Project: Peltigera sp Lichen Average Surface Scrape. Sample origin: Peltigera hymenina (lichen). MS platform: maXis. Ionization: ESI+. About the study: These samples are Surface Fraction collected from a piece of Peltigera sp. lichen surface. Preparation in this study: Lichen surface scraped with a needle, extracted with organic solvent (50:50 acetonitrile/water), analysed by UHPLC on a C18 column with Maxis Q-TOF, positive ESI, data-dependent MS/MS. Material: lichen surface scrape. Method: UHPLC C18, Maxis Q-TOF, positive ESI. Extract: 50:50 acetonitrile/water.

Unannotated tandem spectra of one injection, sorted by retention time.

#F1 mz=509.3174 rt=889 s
166.8625[2%], 181.0804[3%], 203.1072[2%], 215.1484[2%], 268.9448[3%], 269.7091[2%], 273.1190[6%], 273.1522[3%], 277.1834[3%], 281.7953[3%], 287.1091[2%], 321.1964[2%], 327.1378[3%], 339.1987[3%], 355.2643[3%], 367.1416[3%], 372.7312[2%], 389.2485[4%], 392.2702[2%], 400.6798[3%], 416.2424[3%], 425.1212[2%], 475.0854[3%], 479.2418[3%], 484.2569[3%], 487.0772[3%], 491.3017[3%], 494.2149[2%], 494.5866[2%], 495.3306[3%], 500.5937[3%], 503.6621[2%], 507.2904[5%], 507.3494[4%], 507.3887[3%], 509.3226[100%]

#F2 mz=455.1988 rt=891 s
103.1204[5%], 121.1012[4%], 143.0813[4%], 159.1122[4%], 175.1569[4%], 185.0659[4%], 185.1363[6%], 195.1253[4%], 201.1204[4%], 205.1553[5%], 223.1772[4%], 235.0156[4%], 247.1318[4%], 257.1436[4%], 259.8540[5%], 269.1797[4%], 272.8627[4%], 274.1464[4%], 279.2117[4%], 281.1540[4%], 291.1550[100%], 291.9281[5%], 292.1607[21%], 293.1236[5%], 294.1666[5%], 347.0736[4%], 357.2891[4%], 406.3047[4%], 436.2235[4%], 436.3287[5%], 437.2842[4%], 439.2676[5%], 452.3135[5%], 453.1880[6%], 453.3013[6%], 455.2040[66%]

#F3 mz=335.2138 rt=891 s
83.0481[8%], 100.0711[7%], 119.0815[6%], 143.0837[7%], 147.0728[7%], 148.8935[7%], 153.0582[12%], 155.0419[7%], 167.1788[8%], 182.8846[7%], 192.8632[9%], 203.1408[8%], 209.1216[6%], 221.1303[7%], 225.0872[6%], 236.0726[6%], 239.0421[7%], 248.8997[6%], 272.0545[8%], 280.2469[7%], 288.0912[7%], 291.0106[8%], 327.1592[7%], 332.3239[8%], 333.1635[7%], 333.2009[5%], 335.2148[100%]

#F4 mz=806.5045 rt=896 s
145.0666[7%], 146.9762[6%], 163.1018[6%], 177.1619[6%], 223.0672[5%], 243.0220[6%], 271.1295[6%], 287.1663[6%], 291.9485[5%], 322.2672[5%], 337.0685[5%], 409.2951[5%], 410.2339[7%], 421.1905[5%], 468.3286[5%], 473.0486[5%], 474.3782[5%], 485.1812[5%], 501.1324[5%], 553.9201[5%], 560.4929[5%], 573.0257[5%], 604.2468[5%], 616.3374[5%], 659.2426[5%], 665.4128[7%], 670.6519[5%], 693.5019[7%], 730.3599[6%], 740.1931[5%], 747.2657[5%], 761.0175[6%], 779.5168[5%], 780.5118[5%], 781.5186[5%], 806.5117[100%]

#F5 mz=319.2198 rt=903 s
139.9819[3%], 151.1119[3%], 163.0816[3%], 169.0990[3%], 172.0338[3%], 197.0094[3%], 213.0951[3%], 221.0594[4%], 244.0876[3%], 245.1616[3%], 246.7661[4%], 248.0622[4%], 257.1757[4%], 266.1646[3%], 282.2265[2%], 285.0388[3%], 288.1488[4%], 292.8063[3%], 293.9484[3%], 295.1097[3%], 296.6904[9%], 296.7806[3%], 297.2021[4%], 297.7011[4%], 298.1469[3%], 299.1031[4%], 301.2133[15%], 302.2131[6%], 308.2001[3%], 317.1904[2%], 319.2231[100%]

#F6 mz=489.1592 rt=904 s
119.0881[9%], 121.0937[8%], 145.1098[9%], 162.1375[9%], 163.1426[8%], 165.0907[8%], 167.1069[9%], 178.9042[7%], 180.1092[7%], 186.1344[8%], 219.1754[7%], 221.1519[8%], 231.1348[7%], 233.1598[8%], 238.9930[7%], 251.1627[8%], 254.9685[9%], 267.1689[9%], 273.1555[9%], 291.1551[100%], 291.2020[9%], 292.1578[25%], 300.2056[7%], 323.1040[10%], 352.7366[8%], 358.2681[8%], 408.1365[7%], 415.3983[7%], 424.3235[7%], 433.3042[8%], 453.3197[7%], 469.3220[11%], 471.3144[8%], 487.3302[16%], 487.3849[7%], 489.1623[44%]

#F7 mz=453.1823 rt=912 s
97.0854[5%], 114.1109[6%], 115.9724[6%], 124.9870[5%], 125.1317[6%], 157.1009[5%], 167.9828[6%], 171.1552[5%], 187.0310[5%], 197.7841[5%], 211.1096[5%], 247.7207[6%], 261.9987[6%], 270.9594[6%], 275.2056[5%], 277.8335[5%], 278.1548[5%], 281.1376[6%], 282.2801[5%], 289.1403[100%], 290.1402[36%], 291.1486[5%], 300.1367[5%], 307.1589[5%], 325.2436[5%], 341.7145[7%], 341.9316[7%], 407.1803[7%], 413.1541[5%], 419.2122[6%], 419.3141[5%], 433.1408[6%], 451.2141[6%], 451.2542[6%], 451.3313[8%], 453.1874[96%]

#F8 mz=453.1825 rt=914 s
103.0195[7%], 139.0581[8%], 159.1181[9%], 191.1784[8%], 197.0710[8%], 197.1325[8%], 221.0773[7%], 270.1967[8%], 289.1381[100%], 290.1415[30%], 291.9446[7%], 292.2385[7%], 305.2236[11%], 325.1073[8%], 330.1726[9%], 332.1829[8%], 339.1880[9%], 343.2285[7%], 346.1255[7%], 347.2716[8%], 358.0123[8%], 383.1588[9%], 409.3199[7%], 415.2971[5%], 424.6991[9%], 425.3679[7%], 433.3730[7%], 435.2852[7%], 437.1267[9%], 437.2890[9%], 437.3398[8%], 451.2679[8%], 451.3969[6%], 453.1868[76%]

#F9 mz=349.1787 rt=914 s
107.0851[6%], 110.0652[7%], 115.9617[7%], 149.0176[7%], 162.9928[5%], 165.0882[5%], 177.2258[6%], 179.7892[6%], 189.0459[5%], 196.9676[7%], 216.1862[6%], 224.1092[6%], 250.8885[7%], 252.1448[5%], 259.1202[7%], 269.1507[6%], 299.0895[8%], 332.1430[5%], 337.0470[7%], 340.0280[7%], 345.2115[6%], 347.1754[5%], 349.1835[100%]

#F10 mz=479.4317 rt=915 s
89.0422[17%], 108.0450[14%], 109.1048[14%], 122.9660[18%], 125.1073[26%], 147.0683[17%], 151.0380[100%], 153.8105[21%], 183.1166[14%], 217.2001[16%], 221.8358[14%], 225.1430[29%], 227.0209[15%], 257.0676[16%], 279.2156[18%], 279.2522[15%], 301.0688[18%], 321.3184[35%], 321.3569[16%], 322.3329[18%], 333.0834[16%], 345.2673[16%], 355.2987[20%], 365.2607[20%], 381.6529[17%], 390.0900[15%], 406.2134[15%], 421.3661[24%], 422.3647[17%], 437.0189[15%], 461.4289[65%], 462.2577[14%], 463.4315[20%], 465.3195[14%], 476.4233[14%], 477.4535[15%]

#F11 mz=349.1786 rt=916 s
113.9687[5%], 129.9872[4%], 141.9839[3%], 151.0829[4%], 163.0871[4%], 233.0615[3%], 241.1924[3%], 250.7880[3%], 262.8763[3%], 265.8762[4%], 272.1209[4%], 273.1364[4%], 316.9964[4%], 323.1155[3%], 328.0804[6%], 331.1467[3%], 331.2292[5%], 331.2699[4%], 333.1454[4%], 335.0080[3%], 346.3557[6%], 347.0440[3%], 347.1822[3%], 347.2153[3%], 347.2934[7%], 349.1831[100%]

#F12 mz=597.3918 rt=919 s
71.9298[13%], 129.0469[10%], 137.1324[19%], 145.0475[12%], 165.1304[15%], 199.1467[10%], 203.0048[11%], 221.1541[12%], 243.1223[26%], 245.1460[16%], 245.2133[10%], 249.1511[11%], 256.0980[12%], 263.2405[11%], 281.2561[11%], 283.0183[16%], 297.1339[13%], 320.2773[13%], 331.2076[10%], 337.2714[100%], 338.2749[19%], 339.2794[11%], 396.6542[14%], 449.2860[10%], 481.0955[12%], 481.3133[12%], 527.3220[12%], 531.3058[11%], 554.2438[11%], 558.2697[14%], 573.2501[10%], 579.3820[14%], 580.3754[16%], 595.3068[22%], 595.5262[10%], 597.3963[11%]
